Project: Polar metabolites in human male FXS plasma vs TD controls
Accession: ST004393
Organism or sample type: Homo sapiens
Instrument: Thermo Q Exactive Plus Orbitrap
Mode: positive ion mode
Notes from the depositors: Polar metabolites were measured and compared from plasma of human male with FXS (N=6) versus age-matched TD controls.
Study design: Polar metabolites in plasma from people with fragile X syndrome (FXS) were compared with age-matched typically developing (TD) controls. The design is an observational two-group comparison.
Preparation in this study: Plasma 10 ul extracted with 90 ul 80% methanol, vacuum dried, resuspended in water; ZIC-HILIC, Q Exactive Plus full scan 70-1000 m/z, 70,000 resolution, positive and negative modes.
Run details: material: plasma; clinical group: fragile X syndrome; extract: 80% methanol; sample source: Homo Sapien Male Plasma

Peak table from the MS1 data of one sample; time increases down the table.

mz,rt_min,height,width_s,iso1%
321.201,5.70,2.7e5,13,-
223.165,5.70,2.6e5,57,-
230.186,5.70,1.3e5,18,-
164.092,5.73,4.5e5,21,-
288.191,5.73,3.8e5,16,-
175.071,5.73,3.4e5,16,-
164.067,5.73,2.8e5,91,-
109.063,5.73,1.5e5,13,-
102.055,5.75,3.4e5,10,-
247.092,5.75,3.1e5,16,-
125.082,5.75,2.2e5,21,-
405.199,5.75,1.3e5,31,-
176.139,5.77,2.9e5,20,-
177.135,5.77,1.3e5,14,-
283.074,5.77,1.3e5,14,-
101.071,5.77,1.2e5,84,-
278.247,5.77,1.0e5,49,-
138.048,5.80,3.8e5,14,-
137.046,5.80,1.3e5,71,-
228.232,5.80,1.2e5,80,-
186.123,5.82,4.1e5,252,-
170.060,5.82,3.4e5,13,-
157.133,5.82,2.0e5,220,-
130.065,5.82,1.7e5,9,-
206.094,5.82,1.3e5,14,-
118.112,5.82,1.2e5,7,-
143.073,5.82,1.1e5,10,-
248.149,5.84,3.5e5,13,-
191.081,5.84,1.2e5,49,-
213.094,5.84,1.0e5,73,-
251.117,5.87,1.7e5,23,-
188.128,5.89,3.4e5,29,-
174.124,5.89,1.5e5,13,-
269.128,5.89,1.1e5,21,-
174.112,5.89,1.1e5,27,-
179.154,5.92,1.9e5,27,-
265.097,5.92,8.6e4,29,-
258.108,5.92,8.6e4,17,-
156.138,5.92,6.5e4,9,-
89.071,5.92,6.5e4,37,-
183.091,5.94,1.4e5,19,-
222.112,5.94,1.3e5,21,-
137.107,5.94,9.0e4,44,-
368.424,5.94,7.7e4,39,-
100.051,5.96,2.0e5,13,-
267.112,5.96,1.4e5,30,-
197.092,5.96,8.5e4,29,-
213.159,5.96,8.4e4,46,-
259.190,5.96,5.3e4,9,-
73.077,5.99,3.7e5,46,-
169.076,5.99,3.1e5,27,-
114.055,5.99,2.8e5,20,-
154.072,5.99,8.0e4,14,-
248.169,5.99,6.4e4,17,-
177.138,5.99,6.4e4,7,-
213.065,5.99,6.4e4,16,-
116.143,5.99,6.4e4,23,-
77.006,5.99,6.4e4,9,-
261.121,5.99,5.3e4,21,-
209.128,5.99,5.0e4,11,-
180.006,6.01,2.4e5,11,-
73.029,6.01,1.7e5,10,-
165.113,6.01,1.7e5,60,-
246.108,6.01,1.4e5,14,-
133.076,6.01,8.2e4,44,-
158.165,6.01,6.3e4,7,-
313.175,6.01,6.2e4,16,-
90.038,6.01,5.8e4,11,-
280.138,6.04,1.1e5,20,-
199.063,6.04,8.5e4,11,-
175.107,6.04,6.4e4,14,-
163.112,6.04,6.0e4,27,-
134.071,6.04,5.7e4,21,-
168.102,6.04,5.4e4,16,-
117.102,6.06,2.7e5,117,-
130.061,6.06,1.7e5,16,-
173.128,6.06,1.3e5,39,-
142.086,6.06,9.1e4,29,-
167.093,6.06,6.8e4,39,-
339.373,6.08,2.0e5,141,-
230.140,6.08,1.9e5,103,-
128.082,6.08,1.8e5,70,-
120.081,6.08,1.3e5,71,-
112.039,6.08,1.3e5,20,-
176.011,6.08,1.0e5,14,-
170.096,6.08,9.1e4,17,-
134.118,6.08,8.6e4,47,-
270.217,6.08,7.6e4,27,-
88.079,6.08,7.1e4,9,-
220.133,6.08,7.0e4,11,-
108.081,6.08,6.3e4,20,-
179.081,6.08,6.3e4,17,-
223.107,6.08,6.0e4,37,-
114.128,6.08,5.8e4,31,-
178.086,6.11,2.2e5,16,-
159.076,6.11,2.1e5,29,-
284.196,6.11,1.2e5,50,-
237.196,6.11,1.1e5,67,-
188.092,6.11,7.7e4,39,-
257.258,6.11,5.8e4,43,-
201.087,6.11,5.0e4,13,-
139.086,6.13,2.7e5,156,-
131.085,6.13,2.7e5,47,-
190.107,6.13,2.3e5,54,-
161.128,6.13,1.9e5,21,-
129.066,6.13,1.4e5,51,-
184.144,6.13,8.4e4,43,-
172.144,6.13,6.3e4,36,-
158.129,6.15,3.8e5,101,-
244.079,6.15,2.0e5,36,-
131.081,6.15,1.7e5,19,-
232.040,6.15,1.6e5,60,-
279.093,6.15,1.6e5,40,-
261.144,6.15,1.1e5,24,-
170.117,6.15,1.1e5,23,-
209.092,6.15,1.0e5,40,-
244.049,6.15,9.8e4,13,-
148.116,6.15,8.6e4,29,-
142.050,6.15,8.1e4,37,-
212.105,6.15,7.2e4,13,-
114.078,6.15,6.3e4,21,-
261.087,6.15,5.5e4,23,-
143.039,6.15,5.4e4,13,-
112.095,6.15,5.3e4,10,-
172.116,6.18,3.3e5,74,-
267.058,6.18,2.3e5,14,-
204.134,6.18,2.2e5,14,-
182.048,6.18,1.5e5,16,-
228.071,6.18,1.2e5,13,-
452.880,6.18,8.3e4,10,-
199.086,6.18,7.3e4,16,-
295.129,6.18,5.8e4,6,-
138.091,6.18,5.1e4,17,-
128.953,6.20,1.9e5,19,-
161.096,6.20,7.4e4,13,-
123.085,6.23,4.6e5,56,-
150.077,6.23,3.6e5,36,-
137.071,6.23,1.9e5,127,-
129.139,6.23,1.0e5,46,-
178.072,6.23,6.9e4,16,-
227.139,6.23,5.3e4,13,-
210.112,6.25,7.6e4,39,-
248.212,6.25,7.1e4,19,-
147.055,6.25,4.9e4,13,-
74.024,6.27,2.1e5,16,-
180.088,6.27,1.1e5,36,-
163.098,6.27,9.5e4,57,-
116.126,6.27,8.0e4,19,-
116.082,6.27,7.4e4,16,-
98.072,6.30,3.6e5,56,-
167.081,6.30,1.8e5,76,-
198.079,6.30,1.6e5,33,-
211.107,6.30,1.6e5,33,-
190.050,6.30,1.0e5,41,-
381.079,6.30,7.3e4,23,-
126.077,6.30,7.2e4,17,-
122.096,6.30,6.7e4,30,-
128.107,6.30,6.4e4,26,-
144.927,6.30,6.4e4,19,-
250.093,6.32,4.5e5,40,-
140.082,6.32,2.0e5,83,-
219.134,6.32,1.8e5,16,-
141.066,6.32,1.8e5,69,-
190.097,6.32,1.1e5,66,-
173.092,6.32,9.1e4,47,-
171.076,6.32,8.8e4,34,-
185.071,6.32,8.3e4,27,-
126.091,6.32,7.4e4,40,-
202.108,6.32,7.2e4,23,-
180.129,6.32,7.0e4,10,-
215.139,6.32,6.5e4,19,-
196.108,6.32,6.1e4,17,-
178.107,6.35,1.9e5,14,-
122.071,6.35,1.4e5,101,-
152.082,6.35,1.1e5,44,-
170.099,6.35,1.0e5,11,-
186.160,6.35,7.2e4,19,-
192.074,6.37,4.5e5,14,-
127.050,6.37,2.6e5,14,-
179.081,6.37,7.6e4,16,-
130.134,6.37,7.3e4,14,-
136.097,6.37,5.4e4,17,-
171.090,6.39,2.5e5,13,-
257.074,6.39,2.5e5,11,-
130.081,6.39,2.1e5,10,-
123.092,6.39,1.7e5,86,-
170.100,6.39,1.6e5,11,-
428.275,6.39,1.3e5,56,-
170.086,6.39,1.2e5,6,-
148.087,6.39,1.1e5,31,-
118.073,6.39,8.7e4,11,-
787.602,6.39,6.7e4,13,-
248.169,6.39,5.8e4,16,-
145.097,6.42,3.4e5,20,-
216.123,6.42,1.4e5,17,-
196.063,6.42,1.4e5,14,-
170.085,6.42,1.4e5,13,-
158.117,6.42,1.2e5,64,-
118.134,6.42,1.2e5,71,-
212.084,6.42,1.1e5,20,-
